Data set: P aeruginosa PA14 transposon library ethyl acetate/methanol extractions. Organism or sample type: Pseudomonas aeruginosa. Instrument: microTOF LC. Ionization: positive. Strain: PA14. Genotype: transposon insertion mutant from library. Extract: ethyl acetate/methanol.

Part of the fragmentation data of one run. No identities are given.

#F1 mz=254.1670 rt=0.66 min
70.067 3
97.079 2
98.062 13
112.081 2
122.093 5
125.073 12
154.077 3
158.088 2
167.118 26
168.124 4
194.129 5
195.113 100
196.115 7
197.122 3

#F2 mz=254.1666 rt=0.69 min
70.063 3
97.079 3
98.060 8
99.067 3
110.072 4
116.070 2
122.100 5
125.075 9
126.069 3
154.074 5
162.088 3
166.122 3
167.118 50
168.121 6
194.127 7
195.113 100
196.118 19
211.162 3

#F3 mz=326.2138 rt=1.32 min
70.068 18
116.070 11
166.056 8
172.039 8
183.150 8
190.031 7
196.058 7
211.144 7
213.123 100
215.145 6
257.083 10
259.049 9
291.035 7
301.048 9
313.201 5

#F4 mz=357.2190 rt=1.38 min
70.067 7
86.091 10
101.063 8
110.066 6
147.077 46
148.083 16
165.129 7
167.084 7
168.074 7
183.148 10
185.169 9
206.062 7
211.172 6
227.100 13
228.112 7
244.128 100
245.134 30
286.065 9

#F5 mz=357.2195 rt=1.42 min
70.068 15
84.047 8
86.098 7
96.046 6
130.049 25
147.079 33
180.116 7
182.089 10
183.157 8
185.164 9
211.112 18
219.071 8
227.102 14
228.107 14
235.032 7
239.095 7
244.128 100
339.191 6

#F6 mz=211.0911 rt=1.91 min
93.046 4
98.061 3
107.057 3
110.072 4
142.056 11
152.001 4
168.070 100
169.074 18
179.066 3
181.076 11
182.081 9
183.095 36
184.095 6
192.076 4
194.085 3
196.063 47
197.065 20
200.040 4

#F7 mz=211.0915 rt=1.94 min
140.051 4
141.052 3
144.083 2
166.066 6
167.067 3
168.070 100
169.071 12
179.783 2
181.077 7
182.080 5
183.093 33
184.091 3
196.064 40
197.069 12

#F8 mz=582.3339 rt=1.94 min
70.068 14
129.105 78
167.081 20
195.079 12
212.099 9
215.138 100
216.982 12
226.156 12
231.101 9
240.132 37
343.232 13
344.187 26
344.660 9
350.176 14
368.196 21
465.241 10
467.299 10
484.241 10

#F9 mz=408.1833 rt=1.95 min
87.059 6
102.059 7
110.066 7
114.108 7
136.074 18
177.084 6
197.130 7
211.117 6
213.121 16
216.100 7
221.133 7
227.106 9
243.113 7
245.115 100
246.115 8
272.064 7
367.658 9
381.126 7

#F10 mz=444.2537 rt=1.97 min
70.068 14
71.064 4
86.097 8
115.089 4
130.053 14
147.079 27
169.130 3
173.129 22
185.165 11
197.127 4
213.089 16
214.085 5
224.129 2
227.103 13
230.115 52
231.112 6
244.129 100
245.134 11

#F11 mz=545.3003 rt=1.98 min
70.068 7
119.083 13
167.084 11
169.129 10
171.109 7
185.092 8
195.081 10
199.109 17
202.118 15
213.089 11
215.140 100
216.142 15
230.114 73
231.113 9
298.177 17
314.140 7
316.183 19
331.161 16

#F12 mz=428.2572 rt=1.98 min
86.098 8
130.054 16
147.076 40
157.134 8
181.101 10
211.142 8
213.125 7
215.136 10
217.123 6
226.120 7
227.103 25
228.109 9
242.111 7
244.130 100
245.134 31
252.171 8
293.062 7
314.176 16

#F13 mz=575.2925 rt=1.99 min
120.084 10
195.112 20
198.123 13
216.096 23
217.132 56
226.119 48
234.112 10
244.131 15
245.128 36
246.133 15
258.148 9
313.150 9
323.171 10
331.161 57
359.203 9
428.213 100
429.222 10
575.286 12

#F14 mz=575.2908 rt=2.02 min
120.085 18
171.088 10
189.141 10
198.127 23
216.101 17
217.132 100
226.122 27
227.099 11
234.118 23
244.130 13
245.128 86
314.138 12
323.168 16
331.161 51
359.208 12
360.154 10
428.214 87
429.216 13

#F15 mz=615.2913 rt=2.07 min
84.079 5
129.104 12
150.057 14
181.098 9
195.108 12
209.093 11
222.125 4
223.072 4
229.156 13
240.133 15
244.139 5
247.110 100
248.114 13
249.109 5
286.136 7
351.166 14
358.149 4
369.175 28

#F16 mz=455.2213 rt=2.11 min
70.067 11
84.047 6
86.098 3
150.058 3
167.081 6
169.137 4
170.130 3
181.102 3
183.152 3
195.077 13
211.140 6
213.087 8
215.140 100
216.143 11
241.087 4
244.152 3
245.111 5
292.133 3

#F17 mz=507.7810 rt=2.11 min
110.072 30
155.097 17
181.096 25
191.084 43
208.112 22
217.119 100
237.119 19
266.127 34
314.176 39
315.176 13
328.182 18
345.169 21
346.148 19
363.179 37
473.227 16
474.213 31
476.263 15
491.241 17

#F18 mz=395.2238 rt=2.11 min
70.068 21
110.072 100
120.082 36
155.093 83
168.099 27
185.086 20
217.122 36
221.109 18
222.130 19
229.163 19
249.100 35
250.113 20
251.160 19
266.129 93
267.132 19
278.154 19
314.168 32
322.172 18

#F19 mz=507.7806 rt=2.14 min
70.067 20
110.073 31
155.093 22
191.083 33
208.107 23
217.118 100
218.118 25
235.122 27
237.118 26
266.123 51
314.173 90
315.173 21
328.178 19
345.164 26
346.153 22
363.180 35
474.208 46
491.232 20

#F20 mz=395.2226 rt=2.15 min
86.098 11
110.072 38
150.089 10
155.092 32
168.094 16
217.121 26
231.082 11
235.126 13
245.125 20
248.115 11
249.100 29
250.101 11
266.126 100
303.164 10
314.172 18
322.177 14
328.133 18
345.165 27

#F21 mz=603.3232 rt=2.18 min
70.066 3
136.077 7
147.080 6
169.135 20
197.128 18
198.135 4
227.101 9
233.129 8
244.129 100
245.127 9
261.126 9
326.171 4
342.187 3
360.191 9
407.186 8
457.245 4
504.245 4
603.315 8

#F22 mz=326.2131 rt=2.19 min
70.068 55
86.098 13
116.072 15
146.030 11
169.134 18
172.046 14
180.114 15
181.093 11
183.147 50
190.040 21
191.039 13
207.100 13
213.124 35
215.136 24
229.155 100
230.153 12
276.166 9
322.185 13

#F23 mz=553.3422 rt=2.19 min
98.061 3
126.055 2
147.078 16
169.137 3
183.151 17
196.056 3
197.129 7
198.134 3
201.122 4
211.144 21
212.105 10
227.100 7
229.155 3
244.131 100
245.134 14
325.185 2
327.168 6
440.245 2

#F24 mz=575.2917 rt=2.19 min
86.096 10
120.081 31
126.059 12
195.111 11
196.049 12
212.143 19
216.099 14
217.131 77
226.116 38
244.126 19
245.128 51
246.132 16
323.168 17
331.160 61
332.176 16
341.180 19
428.217 100
429.217 29

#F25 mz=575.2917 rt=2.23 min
120.080 18
199.073 10
216.105 14
217.130 62
226.119 18
227.121 9
234.105 12
245.129 65
246.134 12
314.131 9
315.140 11
323.186 13
331.161 33
350.209 8
366.437 8
412.236 7
428.210 100
429.209 19

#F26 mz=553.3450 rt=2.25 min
147.077 13
169.133 3
183.150 13
211.144 20
227.102 4
244.130 100
245.132 8
310.213 4
343.195 2
553.338 2

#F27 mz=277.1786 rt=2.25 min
70.068 75
71.068 14
84.044 43
86.098 42
98.061 32
130.051 33
147.078 17
155.152 13
169.134 100
183.148 77
184.150 22
194.127 21
197.132 27
211.145 61
212.143 16
227.104 36
244.129 22
264.207 30

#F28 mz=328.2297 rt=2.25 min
70.065 11
72.083 2
86.098 7
147.105 4
156.106 2
169.133 5
172.048 2
183.148 13
208.108 3
209.111 2
213.125 4
215.138 100
216.139 12
229.154 18
230.153 2
322.073 2
322.165 3

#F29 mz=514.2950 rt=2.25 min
70.065 8
155.082 49
159.076 9
169.134 20
187.073 18
197.129 24
243.135 28
244.132 11
254.146 13
256.128 9
261.144 9
284.124 78
302.136 17
355.201 8
369.209 10
383.191 10
415.218 100
416.216 11

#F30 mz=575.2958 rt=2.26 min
70.068 16
101.076 10
120.080 25
198.120 14
216.099 18
217.131 69
218.130 17
226.117 31
234.103 9
237.118 9
245.128 35
304.199 12
331.163 44
428.212 100
447.256 24
470.246 9
530.291 16
558.269 10

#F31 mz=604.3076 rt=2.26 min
116.069 31
136.077 44
169.134 100
197.130 73
227.104 69
229.118 27
233.129 83
244.131 23
245.113 27
261.124 81
262.129 15
326.171 83
327.170 20
360.193 40
441.230 31
461.233 20
489.232 67
490.241 16

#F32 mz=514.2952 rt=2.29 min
70.067 9
155.085 38
159.079 11
169.134 23
187.072 17
197.130 35
229.155 17
243.133 31
254.153 11
256.131 10
261.143 12
284.125 94
285.127 10
302.139 12
383.191 11
415.217 100
416.221 15
514.289 10

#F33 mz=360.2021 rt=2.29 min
70.066 11
86.099 15
102.091 6
104.055 6
120.084 6
136.080 5
139.085 4
182.106 4
183.088 4
183.151 7
185.124 4
199.086 5
201.113 10
217.137 10
229.153 100
230.160 17
247.113 5
263.138 13

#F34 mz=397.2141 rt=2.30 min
70.068 25
120.083 10
121.081 9
155.093 16
162.129 9
171.113 12
183.071 10
183.148 23
211.150 13
215.146 11
216.125 9
229.155 100
230.156 10
244.168 11
249.102 25
266.128 15
294.198 9
351.200 13

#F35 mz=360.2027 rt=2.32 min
70.068 12
104.054 8
153.105 2
181.100 3
183.143 2
184.151 2
185.144 2
217.137 5
229.155 100
230.158 18
231.161 3
247.109 3
263.136 2
312.194 2

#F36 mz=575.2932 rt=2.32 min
70.067 15
101.070 8
116.081 7
120.084 30
195.113 10
216.098 11
217.133 100
218.140 13
226.120 28
234.110 19
245.130 43
246.137 9
314.138 14
331.159 58
332.175 6
428.216 87
429.218 16
470.237 13

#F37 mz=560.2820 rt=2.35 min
70.067 4
120.084 8
141.104 12
169.098 32
170.102 2
217.132 7
245.116 100
246.120 8
298.156 5
316.163 9
392.182 9
393.183 2

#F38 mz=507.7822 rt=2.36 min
181.099 27
191.079 37
211.144 15
217.120 100
266.125 38
286.130 16
312.187 18
314.171 31
328.175 29
328.685 17
345.160 25
346.161 21
363.171 23
392.160 14
446.219 15
473.224 18
474.210 28
476.258 14

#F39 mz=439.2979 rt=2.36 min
70.066 15
84.082 10
86.098 26
181.054 11
183.150 63
200.144 22
208.132 13
211.147 100
212.146 17
213.121 60
229.158 93
230.158 13
303.113 9
324.229 12
326.208 39
326.679 14
327.219 16
328.165 9

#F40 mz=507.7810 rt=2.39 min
116.073 17
181.106 15
191.079 18
213.122 25
217.120 100
227.120 20
245.099 20
254.130 17
255.117 19
263.139 20
314.166 47
328.163 19
346.152 24
363.180 26
392.166 20
473.230 14
474.210 21
491.239 22

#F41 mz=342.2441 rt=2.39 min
70.067 16
71.064 4
86.098 15
154.098 4
164.123 3
166.187 5
184.151 4
190.818 3
196.093 5
198.107 4
225.055 3
229.155 100
230.156 14
231.157 5
266.198 3
296.158 4
321.662 4
322.222 3

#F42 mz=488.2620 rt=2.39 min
70.068 25
84.082 14
116.072 31
136.078 37
155.089 27
183.151 61
206.145 14
211.145 53
217.134 80
227.104 19
233.124 92
244.126 44
245.122 25
261.126 78
323.161 15
341.179 100
342.177 21
376.180 20

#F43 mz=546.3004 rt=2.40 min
101.076 13
143.121 10
171.121 9
196.093 11
203.102 15
221.105 12
226.143 17
229.157 12
230.116 9
233.131 100
261.123 69
262.126 9
273.117 10
279.136 20
280.124 9
311.140 14
341.225 9
376.191 21

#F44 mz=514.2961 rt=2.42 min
141.069 4
159.078 11
169.100 3
176.050 4
183.155 6
187.081 4
215.139 6
226.138 4
229.154 100
230.158 12
231.149 4
241.116 11
242.180 4
244.134 4
258.147 5
303.113 4
312.119 4
354.204 3

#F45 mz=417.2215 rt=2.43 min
70.068 10
97.092 6
116.073 8
120.082 32
127.088 84
145.048 9
155.083 100
187.105 10
202.116 6
211.144 6
217.129 13
218.138 5
256.134 7
263.141 6
274.159 15
302.151 6
360.191 5
407.319 6

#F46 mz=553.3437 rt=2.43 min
167.082 9
183.149 16
184.109 8
195.081 12
211.147 15
212.103 33
229.155 100
230.157 14
239.138 7
244.136 8
307.174 7
308.161 6
309.146 18
325.188 23
326.188 13
343.200 12
422.253 7
440.255 16

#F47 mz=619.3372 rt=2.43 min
120.084 11
148.120 9
181.098 8
201.109 42
203.099 11
217.136 15
226.153 24
229.107 16
244.164 100
245.139 16
358.156 21
376.167 49
378.169 10
391.236 10
401.206 8
447.528 9
488.290 8
489.297 14

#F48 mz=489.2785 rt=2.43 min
70.068 15
86.098 13
116.071 16
136.076 67
167.158 11
183.149 70
184.156 11
211.146 68
217.137 12
233.128 100
234.136 19
245.123 22
261.125 79
262.126 14
263.134 12
279.136 41
374.205 23
376.183 18

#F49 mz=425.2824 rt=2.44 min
70.068 13
86.097 24
98.062 11
116.070 32
121.039 7
169.132 100
170.142 12
183.149 64
184.147 8
195.112 7
197.127 52
198.133 15
211.144 86
212.140 12
213.126 9
215.141 49
244.172 12
310.211 13

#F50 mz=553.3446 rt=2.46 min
167.082 6
183.152 6
184.107 12
195.078 7
211.143 13
212.105 33
213.110 7
229.156 100
230.159 9
239.140 5
267.131 5
308.166 5
309.146 18
325.186 18
326.179 11
343.197 9
377.220 5
440.247 16

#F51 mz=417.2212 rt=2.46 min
70.066 11
116.069 10
120.082 10
127.089 49
155.082 100
156.085 6
201.087 2
202.107 3
217.137 5
218.132 4
226.158 3
229.153 4
263.142 7
274.153 7
286.173 2
302.151 4
382.034 3
400.185 3

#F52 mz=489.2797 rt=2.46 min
70.065 9
86.096 6
116.072 14
136.077 40
183.150 56
184.155 6
211.144 76
217.130 5
233.131 100
234.131 8
245.128 6
261.124 81
262.128 17
263.139 15
279.131 49
346.216 6
374.205 9
376.187 14

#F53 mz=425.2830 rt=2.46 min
70.064 10
116.072 25
126.059 6
155.152 8
169.133 77
170.135 13
175.121 6
183.151 60
184.153 10
197.129 68
198.133 7
211.145 100
212.148 15
215.139 35
310.211 22
312.184 8
313.196 8
326.209 8

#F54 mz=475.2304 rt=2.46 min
70.068 3
111.055 4
116.070 3
153.063 6
159.078 3
171.077 22
172.081 8
195.121 4
199.106 3
217.109 3
219.084 9
226.079 3
229.155 100
230.159 11
231.166 3
307.955 3
369.235 3
420.194 3

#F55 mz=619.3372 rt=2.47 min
104.051 21
120.085 16
129.107 12
147.117 18
181.100 12
196.084 11
201.109 34
217.132 23
229.108 12
244.168 100
245.149 16
263.138 18
328.160 12
341.179 27
376.171 35
391.234 31
439.287 13
488.272 12

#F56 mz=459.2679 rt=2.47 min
98.059 15
157.103 4
169.134 42
170.130 7
195.111 8
197.128 27
197.219 5
198.133 5
229.157 7
233.130 4
242.130 4
260.086 4
263.137 100
264.139 9
265.151 6
309.175 4
360.193 86
361.189 14

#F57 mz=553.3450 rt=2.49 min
167.082 7
183.149 13
184.110 7
195.077 6
211.144 17
212.104 28
213.106 4
229.156 100
230.159 9
239.138 4
267.135 5
308.163 4
309.147 14
325.187 18
326.176 10
343.199 8
440.251 19
441.252 5

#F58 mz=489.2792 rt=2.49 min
70.069 7
86.099 10
116.072 8
136.078 46
183.150 81
211.144 79
212.139 8
233.131 100
234.128 14
245.129 17
261.123 57
262.121 13
263.138 27
264.137 8
279.136 27
280.136 7
374.207 16
376.183 15

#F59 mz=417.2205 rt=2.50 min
110.026 8
120.083 20
127.089 91
132.101 8
155.082 100
156.082 16
157.087 8
180.116 8
217.130 21
220.016 8
245.117 10
259.121 8
263.144 16
274.155 12
283.136 8
289.938 9
292.178 8
302.161 9

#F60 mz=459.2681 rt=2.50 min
70.067 10
72.083 2
98.061 5
126.055 5
166.080 5
169.133 24
170.135 4
195.111 3
197.127 14
213.125 3
229.156 3
251.149 2
263.140 100
264.143 11
265.145 3
348.190 2
360.192 58
361.195 15

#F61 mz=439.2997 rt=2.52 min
70.066 5
86.097 8
98.060 8
116.072 3
126.055 3
167.152 3
183.150 37
184.151 3
195.111 4
211.145 35
212.149 3
229.156 100
230.156 7
326.208 76
327.211 8
328.213 3

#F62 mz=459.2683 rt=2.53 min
70.067 8
126.056 4
166.088 4
169.133 34
195.108 4
197.128 27
198.132 5
229.154 6
245.132 2
263.141 100
264.141 10
348.194 4
360.191 69
361.197 12

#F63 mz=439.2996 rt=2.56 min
70.067 10
86.098 11
98.061 6
116.071 4
126.057 5
183.150 43
184.149 2
195.113 4
211.145 35
212.148 4
229.156 100
230.157 8
308.194 2
324.225 2
326.209 67
327.210 11

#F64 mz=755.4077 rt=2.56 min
86.096 5
167.080 6
184.110 14
195.078 10
212.104 57
213.106 4
229.156 100
230.160 12
309.147 5
316.149 7
325.187 4
343.200 6
413.206 5
423.223 5
440.249 82
441.251 11
510.229 4
527.242 8

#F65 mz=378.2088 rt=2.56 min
70.065 36
86.098 65
157.062 45
167.081 81
175.072 37
183.144 17
184.110 46
195.077 23
201.126 44
203.065 38
212.103 100
229.153 79
230.159 21
270.143 19
300.123 28
309.143 48
330.351 18
343.191 18

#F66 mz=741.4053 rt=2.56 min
127.086 15
155.083 46
183.146 46
217.133 21
230.116 100
231.120 22
245.125 14
252.133 30
253.141 14
268.169 14
337.225 50
365.217 62
371.215 15
484.291 66
512.287 75
513.295 19
594.321 39
741.403 68

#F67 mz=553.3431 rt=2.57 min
129.071 7
185.159 9
200.142 16
201.127 12
211.153 9
212.104 31
213.113 7
228.135 11
229.154 66
230.161 17
266.166 7
280.156 9
298.190 7
308.184 9
326.209 100
358.210 8
389.659 8
439.183 11

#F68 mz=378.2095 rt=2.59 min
86.098 100
87.053 26
115.089 37
120.087 18
125.069 19
157.057 48
167.083 78
175.068 37
183.149 43
184.110 23
195.076 38
201.121 33
212.106 86
229.157 53
244.166 19
245.118 20
300.128 22
309.142 32

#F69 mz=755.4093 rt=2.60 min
86.095 6
167.084 9
184.108 16
195.078 9
203.063 7
212.104 49
229.155 100
230.156 15
267.136 4
309.152 8
316.150 5
343.201 7
413.204 7
423.229 4
440.251 64
441.248 14
442.256 10
527.242 7

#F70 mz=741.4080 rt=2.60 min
120.083 19
155.081 38
183.153 20
217.137 17
230.115 100
240.176 11
245.130 11
252.141 11
302.147 12
337.222 21
338.223 12
365.217 23
440.260 10
484.292 30
485.302 19
497.277 10
512.290 57
594.322 19

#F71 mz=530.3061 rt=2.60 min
120.084 6
127.088 26
129.100 6
155.084 29
156.085 6
217.133 25
229.155 100
230.152 21
245.129 13
257.840 6
284.134 7
286.172 29
360.191 9
371.210 6
383.222 22
386.232 7
394.177 6
417.212 5

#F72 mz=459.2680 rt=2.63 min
70.066 6
98.059 6
126.057 3
166.087 5
169.133 15
170.137 3
195.114 4
197.131 13
251.141 3
263.140 100
264.141 11
305.945 2
318.216 5
360.192 55
361.196 10
362.192 3
364.218 5

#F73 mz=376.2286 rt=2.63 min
86.098 11
91.955 11
116.077 9
120.080 45
147.067 11
158.092 10
166.088 9
175.067 14
185.068 10
217.141 15
229.155 100
230.145 13
240.133 18
258.127 9
263.135 10
272.116 13
329.216 9
333.230 9

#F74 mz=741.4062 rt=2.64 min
183.153 32
217.132 18
230.115 100
240.175 21
252.142 19
253.139 17
285.195 30
302.141 16
326.207 21
337.227 44
338.225 17
365.222 31
440.270 19
484.296 55
512.286 90
513.288 17
594.313 20
741.399 43
